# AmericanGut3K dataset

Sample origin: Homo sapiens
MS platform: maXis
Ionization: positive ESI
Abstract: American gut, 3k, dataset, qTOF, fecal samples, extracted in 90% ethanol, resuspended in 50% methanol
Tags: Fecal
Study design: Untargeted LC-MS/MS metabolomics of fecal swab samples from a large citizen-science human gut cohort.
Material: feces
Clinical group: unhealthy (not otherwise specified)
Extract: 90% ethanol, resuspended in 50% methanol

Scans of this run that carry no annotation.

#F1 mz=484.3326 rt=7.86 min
83.0878:61 89.0603:103 133.0847:98 188.1033:222 210.1161:77 227.1975:66 267.2682:52 311.2937:999 312.2993:300 481.3662:57

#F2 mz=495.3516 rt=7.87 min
89.0598:193 133.0850:217 155.0987:40 177.1113:175 311.2942:999 312.2981:163

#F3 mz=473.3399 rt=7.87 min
85.0997:41 87.0426:58 89.0586:269 109.1008:34 133.0845:240 177.1130:119 311.2942:999 312.2984:206 470.3508:38 471.3284:34

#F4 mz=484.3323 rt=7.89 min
89.0592:59 111.1159:45 123.1179:37 133.0853:97 144.0768:47 267.2655:74 311.2945:999 312.2961:245 313.2950:36 481.3521:37

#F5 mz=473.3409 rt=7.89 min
89.0598:202 95.0848:45 115.1081:30 133.0870:232 177.1112:122 221.1367:31 311.2947:999 312.2972:151 470.3506:33 471.3292:34

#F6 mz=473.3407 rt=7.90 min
89.0591:313 95.0853:45 131.0710:59 133.0854:354 177.1103:185 221.1351:79 311.2497:38 311.2941:999 312.2975:271 471.3273:38

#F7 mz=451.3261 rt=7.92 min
87.0425:55 89.0591:325 95.0850:47 97.1001:42 133.0855:321 177.1094:170 183.1743:48 267.2722:50 311.2952:999 312.2984:195

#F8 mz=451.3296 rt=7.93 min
87.0449:57 89.0592:184 112.1206:82 133.0853:239 175.0994:62 177.1128:135 183.1734:109 221.1383:80 311.2946:999 312.3011:125

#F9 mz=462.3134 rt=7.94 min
84.0818:111 89.0610:121 95.0878:121 133.0898:315 177.1124:140 188.1031:146 283.2678:834 311.2933:999 312.3033:185 419.3719:140

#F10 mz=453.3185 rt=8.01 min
81.0707:37 98.9851:42 190.0225:62 192.0853:35 242.1552:52 311.2977:35 316.9734:62 425.2693:38 450.3206:42 453.3148:999

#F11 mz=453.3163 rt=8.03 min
83.0470:594 83.0850:621 105.0685:891 244.0404:648 251.1697:783 269.3018:621 311.2943:621 313.2879:729 379.7289:648 391.3395:999

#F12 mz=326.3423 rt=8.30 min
102.0506:74 124.1126:74 131.1058:57 191.1584:55 213.1810:65 263.1805:49 266.2464:71 282.2646:79 285.2889:136 326.3433:999

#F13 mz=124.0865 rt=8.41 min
83.0598:41 124.0863:999

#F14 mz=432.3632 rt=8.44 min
95.0777:70 98.9828:999 151.0736:68 165.0544:81 167.0745:87 169.0380:74 189.0896:153 303.2145:83 430.3796:81 432.3599:188

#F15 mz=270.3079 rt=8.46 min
85.0919:882 214.9624:529 268.1415:823 268.2589:999

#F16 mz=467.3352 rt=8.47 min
126.0226:257 133.0872:91 139.0793:86 140.0842:86 208.0608:91 323.2747:105 449.3489:93 464.3623:103 465.2891:169 467.3311:999

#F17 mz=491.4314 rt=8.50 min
89.0614:999 133.0853:609 177.1117:156 178.1142:159 195.1195:174 239.1479:339 311.2964:438 312.2893:195 341.3398:159 447.4228:192

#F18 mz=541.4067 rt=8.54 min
87.0469:73 138.1039:32 171.1357:31 175.1333:95 267.2657:31 282.2775:33 282.2970:32 283.2811:69 539.3909:104 541.4083:999

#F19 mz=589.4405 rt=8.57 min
115.1081:158 117.0900:480 173.1528:357 175.1322:327 227.2005:999 228.2009:134 233.1734:136 311.2941:126 334.2418:129 586.3980:205

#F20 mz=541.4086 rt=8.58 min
89.0570:68 133.0890:72 142.0262:105 227.2011:230 228.2034:64 259.1682:62 311.3012:85 439.3029:54 538.5374:87 541.4098:999

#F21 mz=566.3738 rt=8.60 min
117.0899:80 133.0894:75 175.1290:75 199.1738:97 227.2003:591 228.2032:84 283.2638:105 310.3143:83 563.9011:105 566.3759:999

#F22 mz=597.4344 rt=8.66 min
81.0298:8 115.1115:21 117.0903:10 173.1533:23 185.1311:8 231.2001:9 233.1743:9 311.2962:10 339.3296:19 597.4342:999

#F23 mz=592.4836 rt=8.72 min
115.1135:201 117.0907:605 171.1388:999 175.1317:416 227.2003:626 228.2073:179 233.1787:246 255.2302:798 256.2437:163 592.4808:755

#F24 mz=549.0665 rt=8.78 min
115.0767:152 117.0904:999 146.1089:206 171.1386:284 175.1326:633 227.1991:400 233.1767:480 255.2319:261 311.2932:279 546.4909:155

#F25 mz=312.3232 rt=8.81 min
81.0704:85 98.0931:64 125.0935:58 184.1723:76 229.1978:58 235.1317:73 242.1345:73 270.2779:48 312.3269:999

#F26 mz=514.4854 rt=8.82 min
98.9827:241 177.1621:88 224.2375:230 242.2495:197 244.2567:116 256.2617:90 272.2663:118 496.4761:999 497.4731:308 514.4888:943

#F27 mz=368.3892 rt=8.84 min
147.1147:43 167.0583:38 172.1730:46 200.1799:29 200.1979:50 243.2376:27 285.0049:37 349.3237:54 350.3153:63 368.3902:999

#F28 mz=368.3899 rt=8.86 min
156.1743:53 172.1126:41 176.1336:65 210.2166:65 295.1431:55 321.2729:51 349.3129:55 366.3405:55 368.3904:999

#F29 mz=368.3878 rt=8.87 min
95.0836:61 105.0444:45 125.8608:80 144.1404:52 183.1633:45 196.9776:80 229.2350:63 284.2194:41 350.3217:63 368.3902:999

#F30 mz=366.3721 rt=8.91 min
97.1043:170 128.1050:88 204.0835:97 310.3233:118 349.3235:94 349.3578:145 350.3363:118 364.1365:94 364.1660:166 366.3757:999

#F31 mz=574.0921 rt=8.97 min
81.0284:412 117.0907:999 175.1329:685 186.1260:223 215.1455:240 233.1699:300 244.1671:280 273.1854:230 545.3635:142 572.4257:165

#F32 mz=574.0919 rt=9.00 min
81.0311:152 117.0900:999 146.1067:163 175.1363:288 186.1234:260 215.1450:334 227.2027:170 233.1754:350 244.1684:313 273.1799:180

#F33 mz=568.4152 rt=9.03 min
281.2947:168 282.2792:999 283.2821:261 299.3033:208 309.3246:185 310.3101:975 311.3137:258 327.3369:196 565.5662:969 566.5738:384

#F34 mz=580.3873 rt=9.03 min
81.0303:135 117.0929:67 255.2308:124 256.2388:64 283.2587:69 284.2660:59 324.2919:79 577.4217:58 577.9133:75 580.3875:999

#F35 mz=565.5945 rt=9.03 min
117.0897:96 175.1323:53 281.2949:170 282.2791:814 283.2843:169 299.3059:237 309.3257:198 310.3098:999 311.3125:247 327.3367:214

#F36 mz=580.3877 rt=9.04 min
81.0671:132 117.0901:323 186.1238:130 227.2009:173 256.2309:130 273.1877:123 282.2767:160 300.3135:123 324.2920:138 580.3876:999

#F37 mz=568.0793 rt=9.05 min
281.2940:150 282.2792:999 283.2824:238 299.3044:265 309.3264:156 310.3122:849 311.3127:195 327.3376:163 565.5680:833 566.5694:368

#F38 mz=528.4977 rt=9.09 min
109.0998:91 226.2492:133 238.2520:320 256.2652:254 272.2552:288 492.4924:107 510.4869:819 511.4930:217 526.2961:91 528.5008:999

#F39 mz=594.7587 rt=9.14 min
115.0831:507 117.0898:999 175.1332:379 186.1201:259 215.1460:227 233.1762:396 244.1607:230 262.1999:201 283.2646:178 310.3105:489

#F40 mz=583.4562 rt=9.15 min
117.0914:36 581.4404:999 583.4525:498

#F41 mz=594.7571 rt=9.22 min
81.0302:227 87.0435:234 117.0896:851 175.1318:999 186.1225:942 215.1465:637 233.1750:584 244.1654:244 310.3085:281 311.3041:286

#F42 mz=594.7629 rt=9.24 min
99.0782:148 101.0959:157 117.0897:999 157.1001:134 175.1352:814 186.1250:279 215.1502:242 233.1771:427 244.1661:192 310.3102:382

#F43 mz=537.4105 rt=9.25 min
198.9081:49 216.9237:45 253.2196:54 268.2595:171 281.2999:124 282.2786:384 283.2804:114 299.0623:49 299.3078:148 537.4083:999

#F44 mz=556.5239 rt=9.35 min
252.2694:247 270.2748:430 286.2736:139 509.4311:127 520.5088:233 538.5176:609 539.5176:161 554.4205:151 554.5126:303 556.5290:999

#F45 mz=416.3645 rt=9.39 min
135.0799:61 150.0693:120 151.0747:999 152.0787:109 164.0836:39 165.0855:48 177.0910:123 191.1077:140 205.1224:73 416.3646:985

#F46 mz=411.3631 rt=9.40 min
97.0630:82 108.0892:91 109.0652:154 145.0992:75 149.1314:136 166.1715:77 174.1316:72 313.2511:105 409.3563:82 411.3571:999

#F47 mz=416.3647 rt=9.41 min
119.0835:33 150.0678:108 151.0750:680 152.0819:99 165.0903:33 177.0901:111 191.1068:176 192.1129:28 205.1244:63 416.3637:999

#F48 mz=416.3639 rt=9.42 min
150.0681:157 151.0747:820 152.0786:161 163.1092:39 164.0843:51 177.0913:207 191.1064:138 205.1263:45 206.1274:45 416.3641:999

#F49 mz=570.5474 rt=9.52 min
227.1999:200 255.2314:164 268.2652:179 283.2852:227 284.2924:179 510.4899:191 534.5294:221 552.5328:507 568.5671:188 570.5482:999

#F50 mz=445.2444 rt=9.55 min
133.0870:83 137.1009:95 165.0933:408 243.1575:74 404.3457:76 425.2574:81 429.3703:95 443.2995:200 443.3384:243 445.2417:999

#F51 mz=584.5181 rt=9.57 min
252.2661:167 265.2453:112 283.2620:148 476.4816:88 506.4916:234 524.5041:786 525.5093:365 566.5110:525 567.5159:190 584.5258:999

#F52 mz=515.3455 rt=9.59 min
98.9832:815 236.2360:321 256.2656:333 305.0748:310 435.3569:299 473.3330:287 488.2043:310 512.3654:333 513.3314:999 513.5079:723

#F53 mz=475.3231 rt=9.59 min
98.9833:999 160.1127:81 167.0676:66 267.1739:237 435.3573:211 436.3644:95 472.3397:86 473.2626:99 473.3080:347 475.3270:110

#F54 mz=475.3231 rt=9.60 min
98.9828:999 242.3000:54 267.1725:90 313.2747:179 341.2896:58 431.3565:61 435.3609:79 461.3858:53 473.2840:106 475.3293:124

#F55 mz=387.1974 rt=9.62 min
136.0412:108 169.0273:59 199.0812:76 239.1407:79 338.2661:59 341.1209:62 341.1936:229 385.2583:76 385.2831:108 387.1983:999

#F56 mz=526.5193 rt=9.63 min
199.1745:106 227.1977:106 256.2617:262 270.2863:265 506.4937:241 508.5149:845 509.5111:414 524.3804:142 524.5020:161 526.5223:999

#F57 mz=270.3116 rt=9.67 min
269.1735:59 269.2084:35 269.2645:46 270.2684:68 270.3140:999

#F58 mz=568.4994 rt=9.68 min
270.2723:303 282.2792:999 283.2813:390 300.2955:380 310.3120:434 326.2679:677 327.2717:338 565.4418:556 565.5735:575 566.4541:310

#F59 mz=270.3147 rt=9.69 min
85.1016:82 116.1102:101 123.0800:64 251.2010:99 270.3171:999

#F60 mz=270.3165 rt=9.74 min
85.0927:66 99.1137:72 121.0634:58 138.1524:83 214.2225:102 270.3171:999

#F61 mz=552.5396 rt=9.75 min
243.2593:101 255.2331:99 270.2796:541 316.2165:123 534.5233:562 535.5292:304 536.5341:202 543.4782:104 549.5037:115 552.5367:999

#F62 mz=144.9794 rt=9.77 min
121.9658:999 123.9613:57 131.9632:155 144.9799:379

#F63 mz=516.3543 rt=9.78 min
84.0453:209 91.0527:163 121.0609:163 150.1287:186 184.9563:174 213.0032:157 415.3831:227 469.3149:215 510.2863:180 516.3619:999

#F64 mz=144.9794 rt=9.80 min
93.9929:52 121.9656:999 131.9613:102 144.9796:159

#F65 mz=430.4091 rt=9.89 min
135.1130:115 165.0897:219 175.1450:155 177.0904:85 201.1302:85 264.1245:97 359.9271:82 397.3638:80 428.2838:108 430.4075:999

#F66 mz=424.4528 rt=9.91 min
117.0877:26 119.0844:50 172.1655:32 183.1773:25 227.0650:37 256.2371:32 333.1994:33 380.9569:26 392.2305:26 424.4536:999

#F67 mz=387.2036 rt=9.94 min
251.2021:64 285.2224:82 339.3509:38 341.1846:94 384.7095:49 385.0839:94 385.2621:257 385.3542:68 387.2006:999

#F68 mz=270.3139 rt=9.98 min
148.0850:46 268.8012:34 270.3170:999

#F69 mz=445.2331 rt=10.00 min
253.0474:170 262.0614:148 307.3012:141 328.9778:148 399.2315:185 442.3664:222 442.4236:118 442.4659:163 443.2245:229 443.3324:999

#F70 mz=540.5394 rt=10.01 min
256.2674:136 282.2744:297 284.2908:361 445.3697:130 522.5233:719 523.5365:105 537.4433:291 537.5446:136 538.5232:173 540.5350:999

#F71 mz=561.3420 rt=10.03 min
88.0470:73 124.0894:155 179.1839:103 182.9205:90 265.1558:80 310.3125:86 469.3286:73 515.3163:123 559.3832:999 559.5217:207

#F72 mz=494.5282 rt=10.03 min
87.0433:90 98.9900:163 163.1445:90 242.2498:83 243.2342:103 269.9548:83 373.7451:123 457.3238:90 457.3518:96 494.5262:999

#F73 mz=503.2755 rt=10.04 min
121.0995:100 227.1494:54 311.2966:52 443.2825:52 445.1511:58 457.2771:187 488.4370:62 501.3382:152 501.4420:67 503.2820:999

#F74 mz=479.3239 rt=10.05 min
98.9838:430 124.9399:67 203.1311:107 278.8147:75 311.1377:154 361.1526:64 377.1526:142 435.3649:232 436.3606:116 479.3238:999

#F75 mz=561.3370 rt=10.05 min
145.1025:78 282.2812:180 310.3110:102 310.3476:69 473.2689:88 479.3413:80 515.3298:210 543.0104:80 559.3779:999 559.5201:214

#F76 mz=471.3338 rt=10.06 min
199.1031:60 239.2324:110 283.1803:83 283.2568:57 417.2456:57 468.4732:93 469.2104:67 469.3305:93 469.4443:356 471.3352:999

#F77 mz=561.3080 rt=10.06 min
124.0946:51 165.0900:49 262.8244:61 310.3046:45 515.3209:231 516.3251:105 558.5085:45 559.3329:75 559.3824:999 559.5159:235

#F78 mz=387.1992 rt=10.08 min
181.2005:91 225.0466:79 283.1635:79 322.9620:63 341.1990:327 385.2194:77 385.2565:203 385.2878:161 385.3578:61 387.1995:999

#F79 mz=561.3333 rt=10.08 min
124.0866:64 144.1003:56 221.2242:57 282.2787:68 321.1470:59 515.3071:100 559.3834:908 559.5219:181 559.8323:68 561.3266:999

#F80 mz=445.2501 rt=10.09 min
283.1434:204 329.1900:204 341.1926:624 375.0962:238 377.3173:420 403.4151:409 407.2277:318 443.3012:999 443.3341:874 443.4462:204

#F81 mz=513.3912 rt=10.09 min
137.1303:673 142.1613:608 143.0811:760 229.1445:782 283.2555:999 289.1532:652 297.1137:695 349.1934:630 475.1926:673 513.3864:999

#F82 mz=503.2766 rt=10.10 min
222.1383:59 237.1594:62 399.2334:75 438.2137:49 457.2872:70 458.2805:66 460.0236:51 501.3387:62 501.3723:88 503.2841:999

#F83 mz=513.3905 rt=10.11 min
123.1152:255 227.2091:233 431.3510:219 470.3228:241 500.8345:277 510.4901:350 511.2378:255 511.2991:211 511.3889:438 513.3878:999

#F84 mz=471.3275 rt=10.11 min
159.0923:67 230.2441:69 313.1590:88 338.3446:88 349.1835:93 430.9909:69 441.3365:56 469.1736:61 469.4543:205 471.3309:999

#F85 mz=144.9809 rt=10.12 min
121.9656:999 123.9705:49 131.9625:137 144.9831:173

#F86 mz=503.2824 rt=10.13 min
241.1045:55 254.8136:57 355.2815:61 423.0105:52 437.1813:59 457.2769:109 500.4737:103 501.3027:243 501.3482:186 503.2839:999

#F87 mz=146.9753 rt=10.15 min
123.9636:999 133.9606:170

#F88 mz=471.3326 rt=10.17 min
105.0690:50 134.0904:69 165.1593:52 205.1059:52 429.0333:58 443.2959:63 468.2332:58 468.5374:72 469.4581:184 471.3286:999

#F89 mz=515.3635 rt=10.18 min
84.0763:214 191.0880:294 213.1824:223 231.9912:250 266.2531:214 469.2967:402 512.3792:214 512.5159:250 513.3282:375 513.3949:999

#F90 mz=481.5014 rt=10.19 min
124.9392:94 167.1777:71 374.2242:82 399.2706:71 420.2382:112 465.3341:94 478.4313:71 479.2126:105 479.3257:999 481.4968:145

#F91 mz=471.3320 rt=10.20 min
89.0491:369 188.0377:206 276.2725:315 304.9886:206 430.9022:217 457.2253:228 462.1019:326 468.7449:402 469.3367:445 469.4505:999

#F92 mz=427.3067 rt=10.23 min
97.0106:72 131.0058:45 275.0582:55 343.1407:94 424.9674:42 427.3004:999

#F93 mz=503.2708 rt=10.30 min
107.0852:428 254.1966:666 365.3015:444 399.2355:476 435.9368:634 444.3307:428 457.2740:618 501.1963:428 501.3331:999 501.3881:650

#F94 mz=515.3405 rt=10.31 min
99.0810:720 256.2612:418 327.1941:674 328.2017:627 411.2719:418 413.2144:418 457.3374:441 500.0760:488 512.4738:999 513.3512:441

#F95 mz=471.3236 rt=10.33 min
89.0608:64 161.1192:75 190.9031:48 216.1708:77 238.0386:48 402.9159:50 468.4156:48 469.1513:72 469.4526:99 471.3276:999

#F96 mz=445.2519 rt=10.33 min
98.9847:244 109.0650:290 196.1100:430 199.1733:360 270.9488:232 399.2337:999 400.2344:534 443.2964:662 443.3237:720 443.3857:314

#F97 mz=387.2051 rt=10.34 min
140.9050:400 283.1635:383 341.1881:366 351.2070:267 371.1836:366 372.2054:383 385.1779:400 385.2578:999 385.3024:599 385.3575:366

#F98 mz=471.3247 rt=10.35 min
118.0827:480 187.0382:500 283.1698:999 401.4360:653 422.2302:538 435.2474:538 452.3848:519 460.0267:346 469.3058:577 469.4316:999

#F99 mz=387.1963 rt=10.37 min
157.1058:39 165.0597:51 223.0166:58 283.1502:45 341.1899:171 384.7167:58 385.2492:122 385.3554:39 385.4719:47 387.2003:999

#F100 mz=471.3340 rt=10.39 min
86.0274:64 115.0375:46 137.1215:41 203.1264:56 294.1133:43 401.0020:41 468.5426:50 469.3284:66 469.4510:147 471.3297:999

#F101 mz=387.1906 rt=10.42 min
178.0712:125 180.1056:157 183.0920:125 283.1469:266 284.1442:130 341.1971:293 385.1922:119 385.2571:999 385.2862:402 385.3682:109

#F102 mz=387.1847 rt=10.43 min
189.1388:178 215.0982:155 341.1957:628 385.2528:999 385.3585:163

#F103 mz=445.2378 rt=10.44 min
89.0598:42 90.9768:40 172.1142:36 183.0570:36 341.1939:95 353.2283:44 399.2374:95 443.2964:233 443.3346:172 445.2407:999

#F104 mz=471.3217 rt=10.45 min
159.0932:61 168.0701:55 215.1454:44 287.1972:48 310.1077:50 359.2151:50 371.1678:46 428.9981:57 469.4464:114 471.3265:999

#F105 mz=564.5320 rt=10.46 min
278.2843:205 283.2819:147 311.2885:99 327.3389:110 515.3214:165 561.3229:999 561.4006:196 561.5289:510 562.3292:566 564.5242:120

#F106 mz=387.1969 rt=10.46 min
157.1031:55 284.1592:71 339.3399:44 342.1927:93 346.0190:55 385.2507:186 385.3053:122 385.3550:35 387.1967:999

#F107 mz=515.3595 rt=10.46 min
318.9959:50 439.9186:76 451.2177:54 458.3500:50 469.3094:70 475.1164:50 477.4178:63 512.5057:98 513.4991:59 515.3566:999

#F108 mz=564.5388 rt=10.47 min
278.2912:134 282.2767:163 296.3007:184 310.3177:166 515.3235:136 546.5234:276 547.5314:163 561.3255:999 562.3341:578 564.5323:267

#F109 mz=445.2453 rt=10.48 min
166.1018:83 320.0133:141 342.0120:69 400.2406:81 423.5157:90 442.3658:69 443.2620:87 443.2981:94 443.3341:204 445.2395:999

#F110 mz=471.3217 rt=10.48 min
148.9580:40 171.1413:55 249.1238:47 374.3719:34 427.2701:31 468.2948:49 468.3503:31 469.2623:34 469.4507:58 471.3244:999

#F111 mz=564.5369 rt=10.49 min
278.2854:191 282.2811:208 296.2893:159 310.3009:121 343.8090:109 546.5246:208 561.3239:999 561.5253:273 562.3294:578 564.5342:751

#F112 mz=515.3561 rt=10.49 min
84.0421:51 242.9215:63 256.2637:68 283.2607:47 310.1715:65 331.0591:65 333.2962:59 344.9778:47 513.4169:72 515.3551:999

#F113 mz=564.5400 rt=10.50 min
278.2871:110 282.2816:128 299.3012:110 515.3218:174 546.5308:120 547.5292:171 561.3277:999 561.5209:146 562.3351:795 564.5381:480
